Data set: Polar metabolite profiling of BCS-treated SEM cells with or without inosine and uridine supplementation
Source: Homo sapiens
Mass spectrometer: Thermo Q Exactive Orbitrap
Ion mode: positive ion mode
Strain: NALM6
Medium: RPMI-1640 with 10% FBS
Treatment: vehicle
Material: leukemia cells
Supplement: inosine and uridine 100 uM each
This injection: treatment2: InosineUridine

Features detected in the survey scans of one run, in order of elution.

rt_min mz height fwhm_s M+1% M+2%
8.21 351.055 3.3e5 22 - -
8.21 259.092 3.1e5 16 - -
8.21 167.082 2.9e5 195 - -
8.21 502.068 2.7e5 17 - -
8.21 180.087 2.0e5 32 - -
8.21 377.052 1.8e5 10 - -
8.21 292.102 1.4e5 21 - -
8.23 147.071 9.6e5 10 - -
8.23 166.071 9.4e5 22 - -
8.23 165.087 7.8e5 8 - -
8.23 301.114 7.4e5 13 - -
8.23 324.092 5.7e5 29 - -
8.23 360.149 4.9e5 20 - -
8.23 277.102 3.6e5 15 - -
8.23 393.082 3.1e5 22 - -
8.23 305.050 2.9e5 26 - -
8.23 338.085 2.2e5 23 - -
8.23 521.994 2.2e5 22 - -
8.23 337.073 2.1e5 16 - -
8.23 306.081 1.7e5 20 - -
8.23 525.043 1.5e5 21 - -
8.23 552.101 1.3e5 11 - -
8.23 476.069 1.3e5 8 - -
8.23 90.078 1.3e5 13 - -
8.25 173.056 4.9e5 22 - -
8.25 253.091 4.5e5 22 - -
8.25 147.030 4.4e5 7 - -
8.25 387.035 3.8e5 18 - -
8.25 115.039 2.6e5 20 - -
8.25 130.022 2.5e5 26 - -
8.25 323.144 2.0e5 21 - -
8.25 500.055 1.9e5 24 - -
8.25 362.020 1.9e5 20 - -
8.25 90.058 1.8e5 9 - -
8.25 96.016 1.7e5 17 - -
8.25 265.103 1.6e5 17 - -
8.25 171.040 1.5e5 14 - -
8.25 365.081 1.1e5 9 - -
8.27 268.102 5.6e5 23 - -
8.27 333.569 2.7e5 10 - -
8.27 540.045 2.6e5 18 - -
8.27 72.044 2.6e5 25 - -
8.27 415.008 2.5e5 33 - -
8.27 133.055 2.2e5 11 - -
8.27 177.031 2.1e5 13 - -
8.27 524.049 1.5e5 10 - -
8.27 323.096 1.1e5 8 - -
8.29 323.060 4.3e5 24 - -
8.29 190.071 4.1e5 15 - -
8.29 248.076 3.3e5 18 - -
8.29 145.097 2.9e5 15 - -
8.29 399.033 2.7e5 20 - -
8.29 204.044 2.2e5 25 - -
8.29 304.113 2.1e5 11 - -
8.29 380.118 1.9e5 21 - -
8.29 395.995 1.7e5 16 - -
8.29 395.026 1.5e5 17 - -
8.29 294.101 1.5e5 7 - -
8.29 347.097 1.4e5 29 - -
8.29 389.011 1.4e5 11 - -
8.29 227.183 1.1e5 8 - -
8.31 537.042 7.6e5 21 - -
8.31 215.066 7.0e5 21 - -
8.31 249.060 2.0e5 18 - -
8.31 485.074 1.8e5 26 - -
8.31 304.065 1.8e5 15 - -
8.31 238.092 1.6e5 9 - -
8.31 181.991 1.6e5 14 - -
8.31 426.123 1.2e5 7 - -
8.31 361.171 1.2e5 8 - -
8.33 335.081 7.2e5 23 - -
8.33 486.071 6.9e5 22 - -
8.33 111.008 5.4e5 18 - -
8.33 218.066 4.7e5 18 - -
8.33 97.028 3.9e5 24 - -
8.33 433.094 3.1e5 24 - -
8.33 213.122 2.8e5 18 - -
8.33 255.058 2.6e5 10 - -
8.33 240.048 2.5e5 13 - -
8.33 385.043 2.3e5 13 - -
8.33 284.097 1.9e5 18 - -
8.33 140.034 1.5e5 11 - -
8.33 127.039 1.4e5 7 - -
8.35 237.006 9.3e5 17 - -
8.35 377.087 8.8e5 24 - -
8.35 321.092 6.7e5 21 - -
8.35 134.045 5.6e5 14 - -
8.35 157.061 3.4e5 14 - -
8.35 611.085 2.6e5 22 - -
8.35 244.165 2.1e5 18 - -
8.35 276.118 2.0e5 8 - -
8.35 303.118 1.8e5 8 - -
8.35 136.589 1.6e5 9 - -
8.35 125.090 1.2e5 9 - -
8.35 333.176 1.1e5 8 - -
8.37 255.016 8.8e5 18 - -
8.37 399.012 8.0e5 17 - -
8.37 159.029 7.7e5 21 - -
8.37 113.023 6.7e5 24 - -
8.37 87.044 5.7e5 18 - -
8.37 337.093 4.7e5 24 - -
8.37 293.084 4.4e5 24 - -
8.37 347.058 3.6e5 23 - -
8.37 154.050 2.9e5 14 - -
8.37 197.056 2.1e5 22 - -
8.37 310.039 2.0e5 20 - -
8.37 736.099 1.7e5 8 - -
8.37 182.045 1.7e5 17 - -
8.37 142.050 1.7e5 18 - -
8.37 663.452 1.5e5 11 - -
8.37 431.059 1.4e5 6 - -
8.39 276.998 8.5e5 15 - -
8.39 239.066 6.1e5 15 - -
8.39 245.076 5.8e5 15 - -
8.39 373.037 5.5e5 17 - -
8.39 435.019 3.6e5 17 - -
8.39 133.056 3.5e5 8 - -
8.39 284.028 2.9e5 10 - -
8.39 444.134 2.4e5 10 - -
8.39 398.018 2.3e5 25 - -
8.39 321.079 1.9e5 16 - -
8.39 188.055 1.7e5 17 - -
8.39 861.113 1.6e5 17 - -
8.39 90.091 1.5e5 9 - -
8.39 419.111 1.5e5 23 - -
8.40 88.039 9.0e5 11 - -
8.40 134.058 5.0e5 16 - -
8.40 743.087 3.8e5 9 - -
8.40 98.984 3.7e5 5 - -
8.40 416.066 3.5e5 33 - -
8.40 633.067 2.3e5 17 - -
8.40 375.052 2.1e5 22 - -
8.40 301.052 2.0e5 8 - -
8.40 329.048 1.7e5 14 - -
8.40 391.086 1.4e5 21 - -
8.42 340.087 4.5e5 16 - -
8.42 291.068 4.1e5 14 - -
8.42 363.062 2.9e5 20 - -
8.42 567.055 2.9e5 11 - -
8.42 320.060 2.9e5 16 - -
8.42 436.089 2.8e5 10 - -
8.42 71.072 2.7e5 3 - -
8.42 415.083 2.7e5 13 - -
8.42 164.055 2.3e5 13 - -
8.42 155.045 2.1e5 6 - -
8.42 426.103 1.8e5 20 - -
8.42 126.055 1.6e5 17 - -
8.44 74.024 9.0e5 15 - -
8.44 130.010 6.2e5 7 - -
8.44 252.107 5.5e5 16 - -
8.44 179.044 4.1e5 22 - -
8.44 345.042 3.4e5 15 - -
8.44 176.055 2.4e5 22 - -
8.44 178.071 2.0e5 24 - -
8.44 129.102 1.9e5 7 - -
8.44 70.029 1.9e5 10 - -
8.46 251.095 2.7e5 6 - -
8.48 130.056 8.9e5 26 - -
8.48 375.040 8.6e5 25 - -
8.48 342.102 8.1e5 24 - -
8.48 507.114 4.2e5 19 - -
8.48 71.073 4.1e5 11 - -
8.48 135.080 2.9e5 30 - -
8.48 384.114 2.3e5 8 - -
8.48 134.117 1.9e5 8 - -
8.50 551.073 8.7e5 14 - -
8.50 130.088 4.8e5 21 - -
8.50 166.062 3.9e5 18 - -
8.50 178.123 2.3e5 9 - -
8.50 377.028 1.9e5 22 - -
8.52 155.042 5.5e5 9 - -
8.52 331.069 4.1e5 8 - -
8.52 80.973 3.3e5 8 - -
8.54 86.096 9.7e5 10 - -
8.54 153.071 5.9e5 14 - -
8.54 368.091 5.8e5 16 - -
8.54 107.065 5.1e5 13 - -
8.54 339.107 3.6e5 11 - -
8.54 227.114 2.9e5 9 - -
8.54 75.031 2.4e5 13 - -
8.56 148.072 7.2e5 7 - -
8.56 131.047 7.1e5 14 - -
8.56 146.165 4.0e5 25 - -
8.56 222.029 4.0e5 10 - -
8.56 80.049 3.5e5 13 - -
8.56 181.990 2.5e5 8 - -
8.58 89.055 6.4e5 13 - -
8.58 172.061 4.4e5 18 - -
8.60 399.129 8.5e5 10 - -
8.60 186.052 6.5e5 15 - -
8.60 148.111 4.5e5 11 - -
8.60 400.080 3.5e5 13 - -
8.60 442.037 3.3e5 21 - -
8.60 80.973 2.7e5 8 - -
8.60 407.114 2.0e5 9 - -
8.61 298.096 4.2e5 15 - -
8.61 131.118 3.9e5 23 - -
8.61 136.039 3.9e5 29 - -
8.61 375.091 3.8e5 41 - -
8.61 148.039 3.2e5 10 - -
